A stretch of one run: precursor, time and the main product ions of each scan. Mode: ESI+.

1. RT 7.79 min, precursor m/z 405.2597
++++ (70-100%) at m/z 405.264.
+++ (30-70%) at m/z 163.074.
++ (10-30%) at m/z 121.092, 125.137, 207.209, 261.225, 275.284, 295.245, 385.328, 403.320.

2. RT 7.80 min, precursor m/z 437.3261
++++ (70-100%) at m/z 437.320.
++ (10-30%) at m/z 324.286, 435.324.
+ (0-10%) at m/z 143.040, 173.132, 311.273, 324.259, 373.348, 417.337, 435.275.

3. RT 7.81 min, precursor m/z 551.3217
++++ (70-100%) at m/z 551.321.
+ (0-10%) at m/z 97.007, 123.074, 163.136, 199.009, 363.181, 449.258, 451.266, 477.247, 549.471.

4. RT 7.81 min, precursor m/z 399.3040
++++ (70-100%) at m/z 399.304.
++ (10-30%) at m/z 99.045, 141.097, 202.170, 219.219, 285.322, 341.294, 381.322, 382.337, 397.305.

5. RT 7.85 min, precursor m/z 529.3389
++++ (70-100%) at m/z 251.054, 269.066, 325.127.
+++ (30-70%) at m/z 381.193.
++ (10-30%) at m/z 195.065, 197.078, 223.062, 382.188, 399.204, 455.271.

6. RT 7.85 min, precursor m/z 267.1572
++++ (70-100%) at m/z 267.153.
++ (10-30%) at m/z 248.252, 251.199.
+ (0-10%) at m/z 141.166.

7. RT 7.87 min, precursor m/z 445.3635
++++ (70-100%) at m/z 443.331, 445.361.
+++ (30-70%) at m/z 427.354, 443.286.
++ (10-30%) at m/z 219.127, 303.245, 317.264, 381.353, 389.166, 428.349.

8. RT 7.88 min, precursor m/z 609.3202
++++ (70-100%) at m/z 609.326.
+++ (30-70%) at m/z 437.316.
++ (10-30%) at m/z 117.090, 159.105, 205.162, 210.117, 277.224, 305.262, 553.227, 553.262.

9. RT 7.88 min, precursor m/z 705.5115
++++ (70-100%) at m/z 542.444, 705.520.
+++ (30-70%) at m/z 365.133, 540.466.
++ (10-30%) at m/z 297.268, 366.131, 524.445, 541.467, 543.444, 702.535.

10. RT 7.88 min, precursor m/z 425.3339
++++ (70-100%) at m/z 425.334.
+++ (30-70%) at m/z 93.065, 162.973, 202.145, 205.189, 261.187, 405.324, 407.316, 423.284, 423.355.

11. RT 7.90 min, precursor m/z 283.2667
++++ (70-100%) at m/z 107.083, 125.090, 177.163, 265.253.
+++ (30-70%) at m/z 189.165.
++ (10-30%) at m/z 264.233.

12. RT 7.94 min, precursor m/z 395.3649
++++ (70-100%) at m/z 395.362.
+++ (30-70%) at m/z 105.071.
++ (10-30%) at m/z 133.106, 149.124, 159.115, 173.134, 213.155, 217.201, 255.215, 315.293.

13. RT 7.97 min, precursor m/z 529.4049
++++ (70-100%) at m/z 529.407.
+ (0-10%) at m/z 151.110, 205.047, 215.012, 251.053, 269.062, 353.195, 467.331, 468.369, 527.363.

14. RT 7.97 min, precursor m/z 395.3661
++++ (70-100%) at m/z 393.354, 395.361.
+++ (30-70%) at m/z 159.113, 213.168.
++ (10-30%) at m/z 105.073, 157.099, 161.138, 309.251, 339.161, 377.342.

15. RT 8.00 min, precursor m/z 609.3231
++++ (70-100%) at m/z 607.338, 609.323.
++ (10-30%) at m/z 325.194, 498.188, 553.267, 591.471, 607.432.
+ (0-10%) at m/z 125.083, 297.241, 550.021.

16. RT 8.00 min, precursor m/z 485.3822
++++ (70-100%) at m/z 485.377.
+ (0-10%) at m/z 94.063, 127.078, 187.096, 201.167, 205.160, 283.176, 449.333, 465.272, 483.368.

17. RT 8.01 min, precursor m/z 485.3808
++++ (70-100%) at m/z 485.377.
++ (10-30%) at m/z 156.098, 159.081, 196.096, 201.092, 285.107, 303.156, 327.300, 465.382, 483.344.

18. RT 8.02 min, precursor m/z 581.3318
++++ (70-100%) at m/z 177.019, 179.024, 241.115, 249.059, 368.356, 509.289, 579.284.
+++ (30-70%) at m/z 102.061, 250.229, 317.141.

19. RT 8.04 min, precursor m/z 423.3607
++++ (70-100%) at m/z 109.101, 173.136, 180.986, 367.176, 405.334, 421.333.
+++ (30-70%) at m/z 95.086, 255.210, 311.107, 397.359.

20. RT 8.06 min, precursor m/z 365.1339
++++ (70-100%) at m/z 365.133.
+ (0-10%) at m/z 93.070, 97.099, 173.146, 184.108, 209.078, 243.090, 325.267, 345.230, 363.274.

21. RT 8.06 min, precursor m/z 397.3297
++++ (70-100%) at m/z 395.365.
+++ (30-70%) at m/z 173.143.
++ (10-30%) at m/z 91.053, 136.122, 139.112, 157.076, 163.154, 187.154, 217.162, 354.338.

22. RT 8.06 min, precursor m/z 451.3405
++++ (70-100%) at m/z 177.166, 451.344.
+++ (30-70%) at m/z 201.166.
++ (10-30%) at m/z 109.091, 175.144, 191.163, 203.159, 225.166, 241.199, 391.337.

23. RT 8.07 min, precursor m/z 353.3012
++++ (70-100%) at m/z 353.298.
+++ (30-70%) at m/z 279.227, 331.305.
++ (10-30%) at m/z 127.150, 141.133, 197.138, 276.263, 279.187, 313.286, 332.314.

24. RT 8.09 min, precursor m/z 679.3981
++++ (70-100%) at m/z 679.408.
+++ (30-70%) at m/z 175.132.
++ (10-30%) at m/z 115.080, 117.097, 183.036, 233.174, 349.258, 365.126.
+ (0-10%) at m/z 471.293, 677.398.

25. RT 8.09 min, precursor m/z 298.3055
++++ (70-100%) at m/z 298.309.
++ (10-30%) at m/z 279.262.
+ (0-10%) at m/z 97.056, 109.095, 111.075, 129.093, 143.093, 155.183, 223.213, 261.240.

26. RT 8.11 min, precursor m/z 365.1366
++++ (70-100%) at m/z 243.100.
+++ (30-70%) at m/z 135.113, 191.180, 195.176, 279.274, 329.228, 345.275, 345.312, 349.327, 363.273.

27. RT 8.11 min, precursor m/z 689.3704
++++ (70-100%) at m/z 689.367.
++ (10-30%) at m/z 117.092, 157.121, 169.016, 175.125, 389.253, 479.264, 497.275, 563.373, 687.503.

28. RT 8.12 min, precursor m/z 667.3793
++++ (70-100%) at m/z 169.013, 197.004, 401.213, 457.276.
+++ (30-70%) at m/z 225.074, 299.151, 327.131, 402.218, 458.270, 459.320.

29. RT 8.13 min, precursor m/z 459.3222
++++ (70-100%) at m/z 439.364, 457.364.
+++ (30-70%) at m/z 411.356, 459.327.
++ (10-30%) at m/z 95.087, 193.132, 439.313, 440.357, 441.338, 457.288.

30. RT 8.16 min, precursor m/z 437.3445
++++ (70-100%) at m/z 437.345.
+ (0-10%) at m/z 95.063, 207.167, 209.157, 245.224, 272.219, 311.278, 419.338, 422.362, 435.379.

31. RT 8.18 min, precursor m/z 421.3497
++++ (70-100%) at m/z 421.345.
++ (10-30%) at m/z 152.984, 177.159, 180.988, 187.138, 205.158, 215.179, 225.153, 237.049, 269.237.

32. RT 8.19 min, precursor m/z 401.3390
++++ (70-100%) at m/z 401.337.
++ (10-30%) at m/z 95.087, 399.363.
+ (0-10%) at m/z 111.931, 175.108, 193.202, 381.328, 384.331, 399.280, 399.304.

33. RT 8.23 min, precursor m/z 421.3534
++++ (70-100%) at m/z 180.990, 324.281.
+++ (30-70%) at m/z 123.113, 137.092, 215.186, 293.105, 309.176, 315.298, 325.291, 403.248.

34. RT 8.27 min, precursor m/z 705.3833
++++ (70-100%) at m/z 705.373.
+++ (30-70%) at m/z 703.520.
++ (10-30%) at m/z 117.085, 157.124, 175.134, 233.172, 361.142, 447.195, 476.213, 476.252.

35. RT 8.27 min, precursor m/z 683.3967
++++ (70-100%) at m/z 321.058.
+++ (30-70%) at m/z 285.041, 303.049, 322.053, 349.058, 367.054, 377.115, 423.109, 424.126, 479.190.

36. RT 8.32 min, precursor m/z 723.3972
++++ (70-100%) at m/z 723.397.
++ (10-30%) at m/z 114.065, 255.214, 325.016, 447.301, 563.361, 594.348, 622.329, 721.373, 721.494.

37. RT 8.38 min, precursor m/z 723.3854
++++ (70-100%) at m/z 723.387.
+ (0-10%) at m/z 109.106, 175.138, 262.229, 415.349, 447.288, 537.198, 593.216, 611.238, 667.320.

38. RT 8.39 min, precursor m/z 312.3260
++++ (70-100%) at m/z 312.324.
+ (0-10%) at m/z 111.105, 139.100, 149.062, 167.148, 187.136, 223.205, 285.278, 293.215, 310.327.

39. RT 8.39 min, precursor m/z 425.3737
++++ (70-100%) at m/z 425.367.
+++ (30-70%) at m/z 180.989, 423.341, 423.369.
++ (10-30%) at m/z 189.161, 231.204, 233.188, 245.217, 407.341, 423.307.

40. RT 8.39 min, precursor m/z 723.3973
++++ (70-100%) at m/z 723.390.
++ (10-30%) at m/z 253.072, 309.136, 331.188, 373.133, 451.235, 611.280, 721.502.
+ (0-10%) at m/z 377.279, 721.430.

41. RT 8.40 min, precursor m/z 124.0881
++++ (70-100%) at m/z 124.087.
++ (10-30%) at m/z 124.068.

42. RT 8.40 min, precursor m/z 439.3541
++++ (70-100%) at m/z 175.137, 241.079, 243.149.
+++ (30-70%) at m/z 153.092, 177.133, 205.157, 231.216, 396.263, 419.350, 422.353.

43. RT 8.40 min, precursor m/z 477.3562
++++ (70-100%) at m/z 178.076, 189.080, 190.081, 197.148, 239.127, 280.235, 313.155, 362.167, 475.375.
+++ (30-70%) at m/z 421.310.

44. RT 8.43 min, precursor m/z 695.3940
++++ (70-100%) at m/z 695.397.
+ (0-10%) at m/z 115.072, 123.115, 165.024, 175.138, 203.128, 309.039, 338.324, 419.208, 595.286.

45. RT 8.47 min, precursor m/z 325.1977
++++ (70-100%) at m/z 325.196.
+ (0-10%) at m/z 97.095, 99.117, 111.114, 240.172, 269.122, 323.294, 323.334.

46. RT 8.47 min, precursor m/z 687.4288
++++ (70-100%) at m/z 267.013, 297.027.
+++ (30-70%) at m/z 251.017, 295.001, 315.031, 371.088, 425.140, 427.151, 483.215, 555.291.

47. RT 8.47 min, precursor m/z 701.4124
++++ (70-100%) at m/z 525.272.
+++ (30-70%) at m/z 237.003, 239.022, 283.007, 349.142, 423.191, 441.120, 469.204, 699.515, 699.550.

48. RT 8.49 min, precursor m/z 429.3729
++++ (70-100%) at m/z 427.371.
+++ (30-70%) at m/z 97.066.
++ (10-30%) at m/z 106.074, 177.133, 189.164, 191.173, 199.151, 410.350, 411.371, 427.250.

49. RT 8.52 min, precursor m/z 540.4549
++++ (70-100%) at m/z 540.452.
+++ (30-70%) at m/z 299.310.
++ (10-30%) at m/z 94.062, 96.084, 174.105, 261.148, 282.266, 283.277, 367.377, 523.429.

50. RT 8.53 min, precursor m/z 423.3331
++++ (70-100%) at m/z 423.328.
++ (10-30%) at m/z 81.073, 82.994, 180.989, 203.187, 205.200, 217.198, 327.266, 421.368.
+ (0-10%) at m/z 293.114.

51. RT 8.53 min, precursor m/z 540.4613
++++ (70-100%) at m/z 540.462.
+++ (30-70%) at m/z 282.274, 522.438, 538.537.
++ (10-30%) at m/z 156.106, 282.236, 474.238, 521.425, 522.393, 537.550.

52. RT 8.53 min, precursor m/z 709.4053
++++ (70-100%) at m/z 709.408.
++ (10-30%) at m/z 365.131, 369.187, 599.308, 707.333, 707.388.
+ (0-10%) at m/z 191.113, 223.142, 275.016, 544.275.

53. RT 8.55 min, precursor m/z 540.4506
++++ (70-100%) at m/z 537.547.
+++ (30-70%) at m/z 96.050, 138.082, 156.098, 175.086, 282.265, 299.305, 503.381, 522.437, 538.416.

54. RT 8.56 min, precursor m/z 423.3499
++++ (70-100%) at m/z 180.987.
+++ (30-70%) at m/z 82.990, 133.070, 327.271, 367.175, 403.364, 405.337, 423.347.
++ (10-30%) at m/z 201.150, 269.197.

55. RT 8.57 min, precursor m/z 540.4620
++++ (70-100%) at m/z 540.460.
++ (10-30%) at m/z 123.048, 123.115, 154.127, 156.098, 174.098, 191.111, 282.282, 336.115, 393.304.

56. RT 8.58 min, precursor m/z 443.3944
++++ (70-100%) at m/z 241.199, 351.334, 441.339, 441.375, 443.388.
+++ (30-70%) at m/z 125.134, 166.170, 176.147, 259.025, 281.265.

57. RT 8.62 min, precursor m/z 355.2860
++++ (70-100%) at m/z 355.290.
++ (10-30%) at m/z 353.267.
+ (0-10%) at m/z 137.141, 140.132, 234.884.

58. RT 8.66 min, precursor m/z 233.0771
++++ (70-100%) at m/z 233.079.
+ (0-10%) at m/z 204.117.

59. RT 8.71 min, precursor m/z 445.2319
++++ (70-100%) at m/z 411.350.
+++ (30-70%) at m/z 173.135, 185.130, 393.348, 443.345, 443.387.
++ (10-30%) at m/z 147.120, 177.125, 277.033, 411.309.

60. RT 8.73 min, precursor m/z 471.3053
++++ (70-100%) at m/z 132.105, 165.171, 413.358.
+++ (30-70%) at m/z 95.088, 181.195, 191.107, 230.156, 273.172, 308.305, 438.933.

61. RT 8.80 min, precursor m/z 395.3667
++++ (70-100%) at m/z 393.333, 395.369.
+++ (30-70%) at m/z 109.030, 133.103, 145.102, 239.159.
++ (10-30%) at m/z 109.104, 111.106, 127.037, 255.181.

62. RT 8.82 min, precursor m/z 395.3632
++++ (70-100%) at m/z 395.367.
++ (10-30%) at m/z 109.030, 121.066, 159.086, 161.136, 173.136, 179.181, 201.135, 393.315, 393.343.

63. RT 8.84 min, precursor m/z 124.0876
++++ (70-100%) at m/z 124.085.
++ (10-30%) at m/z 123.119.
+ (0-10%) at m/z 123.311, 123.971, 124.470, 124.488.

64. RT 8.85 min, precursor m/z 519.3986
++++ (70-100%) at m/z 517.393.
+++ (30-70%) at m/z 233.116.
++ (10-30%) at m/z 161.104, 177.107, 233.062, 234.124, 235.116, 235.133, 246.192, 517.335.

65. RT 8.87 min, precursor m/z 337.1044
++++ (70-100%) at m/z 337.105.
+ (0-10%) at m/z 164.052, 169.038, 271.065, 293.173, 301.164, 303.290, 321.329, 335.182, 335.234.

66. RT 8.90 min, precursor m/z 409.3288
++++ (70-100%) at m/z 409.325.
+++ (30-70%) at m/z 201.174, 407.332.
++ (10-30%) at m/z 109.096, 159.118, 172.138, 187.111, 203.175, 205.189, 271.065.

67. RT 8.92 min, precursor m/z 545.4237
++++ (70-100%) at m/z 261.147.
+++ (30-70%) at m/z 236.230, 337.103, 425.334.
++ (10-30%) at m/z 147.068, 155.108, 170.055, 173.156, 195.100, 235.122.

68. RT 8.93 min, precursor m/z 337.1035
++++ (70-100%) at m/z 337.105.
+ (0-10%) at m/z 97.098, 100.077, 141.089, 151.064, 178.162, 200.128, 295.726.

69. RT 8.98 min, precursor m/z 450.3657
++++ (70-100%) at m/z 139.049.
+++ (30-70%) at m/z 82.990.
++ (10-30%) at m/z 88.116, 140.056, 165.128, 191.137, 233.149, 253.294.
+ (0-10%) at m/z 97.102, 157.060.

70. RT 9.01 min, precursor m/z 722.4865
++++ (70-100%) at m/z 495.258, 663.449.
+++ (30-70%) at m/z 327.072, 383.138, 439.192, 496.262, 551.319, 607.368, 664.455, 685.423.

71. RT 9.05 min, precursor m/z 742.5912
++++ (70-100%) at m/z 262.254.
+++ (30-70%) at m/z 503.100, 562.512, 724.571, 742.584.
++ (10-30%) at m/z 263.248, 299.052, 359.027, 429.086, 504.108.

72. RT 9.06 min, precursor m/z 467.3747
++++ (70-100%) at m/z 467.368.
+ (0-10%) at m/z 111.035, 125.096, 180.994, 195.126, 239.151, 266.252, 271.245, 283.134, 449.441.

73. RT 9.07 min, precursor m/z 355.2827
++++ (70-100%) at m/z 191.156, 239.172.
+++ (30-70%) at m/z 95.092, 181.133, 270.235, 300.114, 335.273, 337.255, 338.330.
++ (10-30%) at m/z 319.233.

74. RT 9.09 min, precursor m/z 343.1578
++++ (70-100%) at m/z 163.074.
++ (10-30%) at m/z 163.038, 164.079.
+ (0-10%) at m/z 105.038, 164.051, 203.055, 221.154, 325.199, 341.211, 341.264.

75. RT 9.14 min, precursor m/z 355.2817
++++ (70-100%) at m/z 149.130, 161.099, 189.174, 222.000, 279.234, 317.283, 353.178.
+++ (30-70%) at m/z 227.168, 310.270.

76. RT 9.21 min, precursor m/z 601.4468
++++ (70-100%) at m/z 411.361, 601.444.
+++ (30-70%) at m/z 317.161, 412.368.
++ (10-30%) at m/z 149.101, 318.136, 319.184, 365.111, 412.325, 598.447.

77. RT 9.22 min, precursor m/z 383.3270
++++ (70-100%) at m/z 383.331.
++ (10-30%) at m/z 175.116, 381.359.
+ (0-10%) at m/z 95.072, 161.095, 163.147, 199.147, 247.239, 283.021, 325.290.

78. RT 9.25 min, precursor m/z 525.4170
++++ (70-100%) at m/z 525.416.
++ (10-30%) at m/z 167.142, 207.101, 239.139, 251.236, 368.310, 452.175, 505.427, 507.435, 523.469.

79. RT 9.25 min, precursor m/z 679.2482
++++ (70-100%) at m/z 365.131.
+++ (30-70%) at m/z 337.111.
++ (10-30%) at m/z 338.114, 365.060, 366.135.
+ (0-10%) at m/z 115.116, 131.113, 157.087, 265.146, 357.185.

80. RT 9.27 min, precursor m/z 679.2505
++++ (70-100%) at m/z 365.136.
+++ (30-70%) at m/z 337.106, 366.145.
++ (10-30%) at m/z 195.073, 365.087, 675.453, 677.492.
+ (0-10%) at m/z 171.114, 365.027, 676.581.

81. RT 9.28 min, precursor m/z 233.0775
++++ (70-100%) at m/z 233.074.
+ (0-10%) at m/z 204.974.

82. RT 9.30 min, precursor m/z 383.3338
++++ (70-100%) at m/z 383.328.
+ (0-10%) at m/z 171.120, 175.103, 187.108, 201.161, 219.197, 247.230, 381.117, 381.226, 381.315.

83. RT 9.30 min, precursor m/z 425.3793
++++ (70-100%) at m/z 180.988, 425.379.
+++ (30-70%) at m/z 162.983, 203.176, 237.050, 238.053, 293.111, 311.126, 408.374, 423.385.

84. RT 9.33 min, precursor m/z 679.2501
++++ (70-100%) at m/z 365.135.
+++ (30-70%) at m/z 337.100.
++ (10-30%) at m/z 338.103, 366.132, 677.512.
+ (0-10%) at m/z 163.075, 257.147, 257.178, 389.281, 677.574.

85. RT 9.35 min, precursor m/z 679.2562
++++ (70-100%) at m/z 365.132.
+++ (30-70%) at m/z 337.104, 366.136.
++ (10-30%) at m/z 119.089, 241.112, 321.248, 338.111, 395.366, 411.363, 677.489.

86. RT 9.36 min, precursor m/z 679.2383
++++ (70-100%) at m/z 365.130.
+++ (30-70%) at m/z 337.104, 366.144.
++ (10-30%) at m/z 677.555.
+ (0-10%) at m/z 117.090, 154.961, 195.130, 241.221, 338.119, 365.012.

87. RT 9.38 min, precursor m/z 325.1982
++++ (70-100%) at m/z 325.201.
++ (10-30%) at m/z 269.125.
+ (0-10%) at m/z 193.077, 253.124, 268.124, 306.201, 309.230, 323.194.

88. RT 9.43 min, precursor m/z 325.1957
++++ (70-100%) at m/z 325.199.
+ (0-10%) at m/z 265.197, 267.152, 269.117, 323.133.

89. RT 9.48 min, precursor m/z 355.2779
++++ (70-100%) at m/z 355.282.
++ (10-30%) at m/z 90.967, 261.032.
+ (0-10%) at m/z 279.113.

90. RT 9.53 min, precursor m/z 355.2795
++++ (70-100%) at m/z 355.282.
++ (10-30%) at m/z 118.953, 240.064, 244.986, 269.209, 338.276.
+ (0-10%) at m/z 353.206.

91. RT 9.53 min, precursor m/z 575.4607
++++ (70-100%) at m/z 575.468.
+++ (30-70%) at m/z 337.104.
++ (10-30%) at m/z 111.102, 261.111, 337.056, 338.103, 350.156, 365.125, 467.337, 573.422.

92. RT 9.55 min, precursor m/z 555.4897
++++ (70-100%) at m/z 281.245, 299.260.
++ (10-30%) at m/z 173.119, 179.173, 207.179, 263.233, 282.255, 300.255, 537.493, 538.498.

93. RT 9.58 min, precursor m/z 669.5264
++++ (70-100%) at m/z 669.522.
++ (10-30%) at m/z 101.057, 204.136, 325.196, 365.137, 423.322, 423.351, 535.415, 667.410, 667.488.

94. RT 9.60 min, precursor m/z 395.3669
++++ (70-100%) at m/z 395.367.
+++ (30-70%) at m/z 337.104.
++ (10-30%) at m/z 93.060, 117.071, 135.119, 145.109, 159.118, 213.156, 378.313, 391.992.

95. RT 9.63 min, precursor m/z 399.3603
++++ (70-100%) at m/z 399.364.
+++ (30-70%) at m/z 163.108, 233.060, 303.278.
++ (10-30%) at m/z 177.118, 179.190, 201.153, 220.170, 337.093, 397.264.

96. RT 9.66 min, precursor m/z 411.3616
++++ (70-100%) at m/z 411.357.
+ (0-10%) at m/z 161.084, 162.091, 163.148, 173.090, 205.191, 213.165, 239.192, 275.278, 409.367.

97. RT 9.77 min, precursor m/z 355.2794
++++ (70-100%) at m/z 355.282.
+ (0-10%) at m/z 353.931, 354.187.

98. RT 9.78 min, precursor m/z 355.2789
++++ (70-100%) at m/z 355.278.
++ (10-30%) at m/z 353.228.

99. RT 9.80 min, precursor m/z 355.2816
++++ (70-100%) at m/z 355.285.
+ (0-10%) at m/z 233.162.

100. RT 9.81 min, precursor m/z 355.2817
++++ (70-100%) at m/z 355.286.
++ (10-30%) at m/z 313.205.
+ (0-10%) at m/z 283.179, 353.174.

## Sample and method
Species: Homo sapiens
Instrument: maXis
This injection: method: reverse phase C18, positive ESI, maXis II; treatment: decomposition of donor body outdoors; material: skin swab; extract: 80% methanol; clinical group: deceased
Project: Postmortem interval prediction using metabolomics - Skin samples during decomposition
